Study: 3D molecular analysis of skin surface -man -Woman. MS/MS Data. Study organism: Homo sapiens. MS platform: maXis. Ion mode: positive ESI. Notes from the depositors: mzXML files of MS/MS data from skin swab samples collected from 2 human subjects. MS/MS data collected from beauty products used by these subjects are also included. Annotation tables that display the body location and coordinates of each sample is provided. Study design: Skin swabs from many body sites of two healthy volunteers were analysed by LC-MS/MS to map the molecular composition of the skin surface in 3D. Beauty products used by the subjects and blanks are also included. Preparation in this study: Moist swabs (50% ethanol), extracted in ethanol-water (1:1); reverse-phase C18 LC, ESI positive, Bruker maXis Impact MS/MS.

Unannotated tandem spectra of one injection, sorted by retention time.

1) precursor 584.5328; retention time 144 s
1) [155.0172] 15
2) [167.0830] 16
3) [170.0592] 18
4) [214.1489] 15
5) [219.9178] 15
6) [242.1495] 36
7) [268.8945] 16
8) [299.0211] 14
9) [316.0729] 16
10) [326.9114] 14
11) [329.2144] 15
12) [339.1335] 16
13) [343.1932] 100
14) [345.1992] 13
15) [346.9798] 14
16) [375.1002] 15
17) [421.1440] 14
18) [452.0939] 22
19) [470.0596] 16
20) [472.1672] 16
21) [487.0131] 15
22) [492.0231] 14
23) [492.7649] 13
24) [536.6522] 17
25) [543.5099] 19
26) [554.7190] 15
27) [565.7585] 19
28) [565.9573] 16

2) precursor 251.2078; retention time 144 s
1) [112.9871] 75
2) [133.0393] 27
3) [151.0688] 65
4) [153.9882] 80
5) [185.0416] 100
6) [201.9240] 69
7) [202.7845] 22
8) [219.0394] 63
9) [232.0190] 69
10) [234.1363] 59
11) [239.0394] 78
12) [240.9969] 12
13) [249.1958] 55

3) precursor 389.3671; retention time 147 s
1) [81.8724] 69
2) [87.8733] 59
3) [160.1376] 83
4) [167.0702] 69
5) [182.0762] 52
6) [195.1088] 61
7) [196.1385] 67
8) [233.0750] 58
9) [240.0865] 59
10) [245.1135] 81
11) [256.0172] 58
12) [259.0651] 61
13) [276.0812] 100
14) [277.2628] 84
15) [279.0648] 75
16) [280.1528] 67
17) [318.1493] 53
18) [328.1556] 89
19) [336.2047] 70
20) [344.0615] 81
21) [354.2114] 58
22) [355.1595] 56
23) [370.1683] 59
24) [371.2268] 55
25) [379.6886] 61
26) [384.6989] 84
27) [387.1146] 67
28) [387.2987] 64

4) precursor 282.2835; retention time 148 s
1) [99.0410] 13
2) [106.0790] 14
3) [121.0787] 13
4) [131.0660] 12
5) [133.0846] 100
6) [135.0852] 12
7) [139.0337] 12
8) [145.1170] 12
9) [151.1104] 12
10) [155.8557] 12
11) [175.0902] 13
12) [177.0104] 13
13) [177.1106] 95
14) [178.1136] 20
15) [181.0787] 14
16) [182.0869] 15
17) [184.9577] 15
18) [201.1133] 12
19) [202.0767] 13
20) [209.0835] 13
21) [212.1503] 14
22) [221.0306] 15
23) [234.9988] 14
24) [265.1623] 86
25) [265.2396] 12
26) [266.1662] 24
27) [267.1601] 14
28) [280.0938] 13

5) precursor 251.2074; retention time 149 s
1) [80.9227] 62
2) [125.0185] 100
3) [165.1263] 57
4) [176.0639] 84
5) [201.0005] 97
6) [202.0824] 84
7) [209.0749] 48
8) [210.0197] 95
9) [214.0121] 50
10) [231.8978] 59
11) [232.0736] 83
12) [249.0607] 59
13) [249.1298] 24

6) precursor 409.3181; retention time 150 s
1) [106.0277] 47
2) [136.0699] 49
3) [139.8679] 52
4) [152.0781] 57
5) [155.0345] 59
6) [176.1273] 57
7) [178.0869] 60
8) [181.8802] 52
9) [196.0605] 51
10) [219.1042] 57
11) [227.0149] 65
12) [232.1099] 57
13) [237.1082] 59
14) [242.1443] 53
15) [250.1138] 53
16) [251.1250] 61
17) [263.0244] 67
18) [268.0794] 68
19) [279.1147] 91
20) [285.6885] 80
21) [315.0644] 75
22) [319.2172] 59
23) [321.2018] 73
24) [327.1417] 55
25) [334.0483] 68
26) [391.2127] 83
27) [405.9783] 100
28) [407.1729] 68

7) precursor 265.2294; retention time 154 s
1) [97.8642] 69
2) [99.0390] 81
3) [104.0516] 73
4) [128.0581] 54
5) [129.0690] 69
6) [171.1741] 64
7) [175.9899] 44
8) [185.9847] 47
9) [196.1078] 75
10) [206.1018] 42
11) [213.1222] 75
12) [215.0875] 47
13) [219.0806] 100
14) [221.0287] 51
15) [226.8949] 54
16) [230.0590] 68
17) [249.0987] 88
18) [250.1483] 81
19) [263.1307] 56

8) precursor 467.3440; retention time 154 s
1) [129.1028] 58
2) [175.1278] 50
3) [180.0145] 42
4) [199.1793] 52
5) [205.1345] 65
6) [223.0568] 76
7) [225.0673] 23
8) [228.1194] 56
9) [233.0566] 53
10) [237.0530] 76
11) [246.0582] 61
12) [257.9118] 65
13) [265.1422] 62
14) [269.1360] 52
15) [283.1522] 100
16) [290.1621] 42
17) [323.0945] 61
18) [343.1945] 21
19) [353.7882] 42
20) [364.9723] 76
21) [381.8550] 42
22) [389.9463] 21
23) [390.4179] 26
24) [391.1338] 89
25) [394.4780] 68
26) [420.0380] 56
27) [442.2855] 26
28) [463.4778] 41

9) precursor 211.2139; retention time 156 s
1) [125.9837] 89
2) [144.0403] 87
3) [144.0904] 26
4) [145.0882] 54
5) [154.0746] 94
6) [156.1314] 96
7) [158.0768] 20
8) [160.8559] 76
9) [167.0701] 100
10) [178.9588] 72
11) [188.0309] 100
12) [196.1272] 68

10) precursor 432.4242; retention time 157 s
1) [100.0217] 5
2) [102.8817] 5
3) [133.0829] 7
4) [134.0879] 4
5) [136.9789] 5
6) [140.0820] 4
7) [147.0457] 4
8) [152.0608] 4
9) [177.1113] 4
10) [178.1027] 5
11) [196.2443] 4
12) [209.0949] 5
13) [221.1308] 7
14) [225.0225] 4
15) [265.1649] 5
16) [309.1999] 5
17) [313.2525] 5
18) [327.1995] 7
19) [331.0762] 5
20) [353.2173] 4
21) [407.1697] 4
22) [415.2514] 100
23) [415.7060] 6
24) [416.2563] 19
25) [417.2576] 8
26) [425.2372] 6
27) [426.1897] 4
28) [427.3818] 4

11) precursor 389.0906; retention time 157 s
1) [110.0691] 25
2) [113.1255] 27
3) [139.0876] 25
4) [176.0348] 30
5) [188.1128] 25
6) [194.0567] 26
7) [205.0940] 32
8) [208.1377] 31
9) [230.2703] 29
10) [242.1287] 38
11) [265.1487] 34
12) [270.1404] 29
13) [291.8763] 33
14) [302.1085] 40
15) [304.7948] 30
16) [305.9945] 35
17) [328.2258] 26
18) [332.9943] 32
19) [344.0835] 29
20) [355.7333] 45
21) [366.1974] 25
22) [371.2210] 53
23) [372.2307] 32
24) [379.6884] 34
25) [384.4618] 100
26) [384.7063] 41
27) [384.9596] 32
28) [387.1041] 28

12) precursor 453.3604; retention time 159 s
1) [86.9821] 52
2) [107.0444] 71
3) [110.0546] 84
4) [114.1033] 67
5) [116.0650] 72
6) [120.0757] 57
7) [129.0531] 71
8) [129.0961] 72
9) [145.0930] 78
10) [156.9606] 100
11) [195.0726] 72
12) [209.0748] 53
13) [227.0898] 76
14) [241.0927] 86
15) [248.1508] 83
16) [266.8688] 57
17) [285.2077] 62
18) [329.1710] 59
19) [360.0624] 71
20) [393.0922] 59
21) [393.2303] 100
22) [407.2140] 55
23) [425.5041] 93
24) [429.7216] 83
25) [433.2431] 71
26) [436.2220] 53
27) [449.7657] 60
28) [451.2777] 55
